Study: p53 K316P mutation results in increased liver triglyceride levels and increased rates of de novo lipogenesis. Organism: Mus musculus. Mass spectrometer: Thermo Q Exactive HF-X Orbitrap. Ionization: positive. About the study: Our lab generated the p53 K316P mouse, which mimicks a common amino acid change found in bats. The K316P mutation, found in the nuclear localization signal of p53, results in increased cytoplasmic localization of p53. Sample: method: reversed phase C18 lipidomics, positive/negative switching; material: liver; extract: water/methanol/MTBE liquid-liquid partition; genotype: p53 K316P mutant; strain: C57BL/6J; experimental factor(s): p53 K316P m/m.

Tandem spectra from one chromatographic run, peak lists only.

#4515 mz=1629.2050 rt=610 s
125.000;4.90
184.073;100.00
185.077;5.36
794.604;2.29
795.611;2.01

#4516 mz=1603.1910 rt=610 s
125.000;4.74
184.073;100.00
185.077;5.87
768.589;2.34
769.593;2.22

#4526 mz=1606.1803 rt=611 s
125.000;4.49
184.073;100.00
772.587;3.69
834.600;3.82

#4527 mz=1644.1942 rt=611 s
125.000;4.13
184.073;100.00
810.602;3.05
834.600;3.48

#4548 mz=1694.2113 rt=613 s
125.000;4.67
184.073;100.00
834.602;4.37
860.617;4.43

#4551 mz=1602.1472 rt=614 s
125.000;4.46
184.073;100.00
768.589;2.26
834.602;5.06

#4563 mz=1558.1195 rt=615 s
125.000;4.19
184.073;100.00
185.077;2.03
834.599;5.19

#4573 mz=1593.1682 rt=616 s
125.000;4.38
184.073;100.00
185.077;5.12
834.600;2.10
835.610;2.02

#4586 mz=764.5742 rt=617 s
60.081;4.82
60.977;2.06
79.055;2.81
102.128;100.00
120.966;3.63
164.008;4.58
184.074;2.22
214.804;2.92
214.825;10.26
214.848;5.15
601.514;2.11
623.503;14.25

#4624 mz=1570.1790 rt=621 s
125.000;4.56
184.073;100.00
760.585;3.28
810.600;3.67

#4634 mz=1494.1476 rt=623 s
125.000;3.14
184.073;100.00
734.569;4.94
760.585;4.90

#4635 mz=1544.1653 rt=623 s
125.000;4.01
184.073;100.00
734.571;3.82
810.601;4.17

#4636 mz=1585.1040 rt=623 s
109.102;3.38
117.070;3.82
119.086;3.36
123.117;2.28
129.070;2.63
131.086;3.99
133.101;2.79
145.101;3.96
184.074;13.66
267.268;2.00
341.305;4.92
354.279;3.90
385.273;2.36
651.535;100.00
652.538;89.16

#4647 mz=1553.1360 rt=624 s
125.000;4.91
184.073;100.00
185.077;5.79
760.582;4.06
761.585;3.61

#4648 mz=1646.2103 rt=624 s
125.000;4.38
184.073;100.00
810.601;4.12
836.617;4.53

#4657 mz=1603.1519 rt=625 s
125.000;4.12
184.073;100.00
185.077;5.48
810.597;3.74
811.604;3.38

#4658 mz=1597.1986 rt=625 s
125.000;4.20
184.073;100.00
185.077;5.61

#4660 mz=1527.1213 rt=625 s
125.000;4.64
184.073;100.00
185.077;6.67
734.571;4.94
735.573;3.84

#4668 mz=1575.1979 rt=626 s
125.000;5.12
184.073;100.00
185.077;24.26
186.078;13.96

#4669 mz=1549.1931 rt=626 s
125.000;4.61
184.073;100.00
185.077;17.48
186.078;7.39

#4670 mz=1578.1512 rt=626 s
125.000;4.71
184.073;100.00
214.783;2.20
786.599;2.79
810.602;3.05

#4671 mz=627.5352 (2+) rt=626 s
55.055;20.34
57.071;100.00
67.055;60.35
69.071;32.08
71.086;83.79
79.055;37.57
81.070;78.17
83.086;46.31
85.102;50.54
91.055;62.89
93.070;47.41
95.086;93.95
97.102;26.37
105.070;40.75
107.086;23.90
109.102;46.02
119.086;55.71
123.117;20.68
133.101;34.59
203.180;24.18
341.305;68.75
627.535;95.75

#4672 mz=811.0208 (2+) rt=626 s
125.000;4.53
184.073;100.00

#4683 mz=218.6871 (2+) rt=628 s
60.992;97.21
60.996;100.00
68.336;52.29
93.357;43.99
120.036;51.74
121.101;47.95
136.132;49.42

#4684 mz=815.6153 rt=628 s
60.081;3.20
60.990;3.36
86.097;13.11
87.100;5.21
104.107;2.36
120.966;2.18
125.000;4.65
127.005;2.25
184.073;100.00
185.077;50.34
186.078;56.74
187.081;17.15
188.083;3.71
630.553;4.32
674.516;3.90

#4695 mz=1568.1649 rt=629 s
125.000;4.43
146.982;3.23
184.073;100.00
198.089;2.28
758.572;2.55
782.565;2.54
808.583;2.33
810.599;2.85

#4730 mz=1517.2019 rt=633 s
125.000;3.79
184.073;100.00
786.601;3.00

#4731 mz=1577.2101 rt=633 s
125.000;5.08
184.073;100.00
185.077;23.46
186.078;14.47
187.081;2.49
787.605;2.25
788.609;3.29
789.611;3.54

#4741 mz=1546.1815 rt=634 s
125.000;3.49
184.073;100.00
760.587;4.61
786.599;4.22

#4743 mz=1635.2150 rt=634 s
125.000;4.93
184.073;100.00
185.077;5.23
786.601;2.40
787.606;2.31
848.617;2.26
849.620;2.38

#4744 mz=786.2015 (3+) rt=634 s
184.073;100.00

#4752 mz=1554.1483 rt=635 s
125.000;4.74
184.073;100.00
786.602;9.12

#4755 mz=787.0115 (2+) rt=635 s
125.000;4.71
184.073;100.00

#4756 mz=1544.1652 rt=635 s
125.000;3.56
184.073;100.00
758.570;3.80
786.602;3.48

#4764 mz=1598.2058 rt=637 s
125.000;4.19
184.073;100.00
185.077;5.68
786.601;2.58
812.616;2.51

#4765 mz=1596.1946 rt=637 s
125.000;4.13
184.073;100.00
786.602;4.76
810.601;4.56

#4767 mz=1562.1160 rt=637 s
109.102;4.80
117.070;3.49
119.086;5.94
121.101;3.63
123.117;2.70
131.086;3.36
133.101;4.40
135.117;2.05
145.101;2.43
147.117;2.19
184.073;16.93
203.180;7.07
267.268;2.52
269.227;2.66
330.280;4.18
341.305;29.42
367.321;17.50
627.535;75.49
628.537;2.38
651.532;2.62
652.539;3.81
653.550;100.00

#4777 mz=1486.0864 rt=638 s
109.102;5.86
119.086;3.73
121.101;2.56
123.117;2.92
133.101;2.32
203.179;4.64
214.903;2.32
214.926;3.88
239.237;2.41
265.253;2.75
308.296;2.38
330.279;2.03
339.289;2.03
341.305;32.15
577.519;100.00
627.535;87.35

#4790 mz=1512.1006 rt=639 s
105.070;3.11
107.086;2.17
109.101;6.12
119.086;2.46
121.101;4.51
123.117;2.80
133.101;2.69
135.117;3.62
203.180;4.28
265.253;5.24
308.296;2.26
330.279;2.37
339.290;2.62
341.305;30.27
577.515;3.41
603.535;100.00
627.535;74.37
653.552;4.44

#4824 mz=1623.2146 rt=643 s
125.000;4.47
184.073;100.00
185.077;5.02

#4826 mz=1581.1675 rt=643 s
125.000;5.13
184.073;100.00
185.077;5.71
812.625;3.45
813.626;3.41

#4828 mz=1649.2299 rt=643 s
125.000;4.40
184.073;100.00
185.077;5.45
812.618;2.32
836.618;2.60
837.620;2.24

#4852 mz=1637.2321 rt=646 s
125.000;4.23
184.073;100.00
185.077;5.32
812.618;2.68
813.620;2.26
824.622;2.16
825.616;2.04

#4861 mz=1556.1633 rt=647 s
125.000;4.53
184.073;100.00
812.619;8.88

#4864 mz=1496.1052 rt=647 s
107.086;2.43
109.102;6.05
121.101;2.87
123.117;3.44
133.101;2.07
135.117;2.83
184.074;3.50
263.237;2.23
266.285;4.19
279.268;3.11
306.279;2.36
364.261;13.54
389.305;48.85
603.535;100.00
611.538;4.03

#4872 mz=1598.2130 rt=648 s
125.000;4.10
184.074;100.00
786.602;3.55
812.620;4.43

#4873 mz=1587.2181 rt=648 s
125.000;4.25
184.074;100.00
185.077;6.00
774.602;2.19
812.617;2.30
813.620;2.27

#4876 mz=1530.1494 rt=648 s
125.000;4.28
184.074;100.00
786.601;5.14

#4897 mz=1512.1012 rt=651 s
105.070;2.33
107.086;2.88
109.101;5.11
119.086;2.22
123.117;3.95
133.101;2.31
164.008;3.39
184.073;5.19
203.180;3.72
267.268;3.09
269.227;2.05
302.158;3.49
306.281;2.92
330.279;2.87
333.032;2.04
341.305;31.86
603.535;100.00
626.515;2.56
627.534;78.03
709.513;3.70
768.571;2.16

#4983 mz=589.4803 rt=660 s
60.958;2.34
60.985;2.06
69.022;1.57
214.789;2.46
214.808;5.46
214.828;6.12
214.853;8.32
214.887;3.26
311.258;3.45
312.208;1.87
556.134;1.81
589.481;100.00

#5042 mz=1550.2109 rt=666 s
125.000;3.82
184.073;100.00
762.600;5.18
788.615;5.53

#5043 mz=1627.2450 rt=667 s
125.000;5.30
184.073;100.00
185.077;5.61
788.616;2.22
789.618;2.06
838.632;2.10

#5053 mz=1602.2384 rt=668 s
125.000;4.17
184.073;100.00
185.077;4.39
788.616;3.45
814.631;3.06

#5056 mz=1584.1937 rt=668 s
125.000;4.31
184.073;100.00
788.617;8.39

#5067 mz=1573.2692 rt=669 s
125.000;4.20
184.073;100.00
788.617;3.85

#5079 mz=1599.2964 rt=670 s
125.000;4.78
146.982;5.47
184.073;100.00
627.533;2.72
628.537;2.03
751.524;2.90
752.525;2.20
788.617;2.68
810.600;3.93
811.599;3.31

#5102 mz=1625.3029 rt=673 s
125.000;4.49
146.982;2.08
184.073;100.00
814.631;3.36

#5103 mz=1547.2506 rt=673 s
125.000;4.19
184.073;100.00
185.077;2.22
788.617;3.49

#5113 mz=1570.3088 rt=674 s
125.000;4.14
184.073;100.00

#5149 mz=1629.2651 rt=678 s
125.000;4.45
184.074;100.00
185.077;5.43
214.947;2.51
814.633;4.43
815.639;4.04
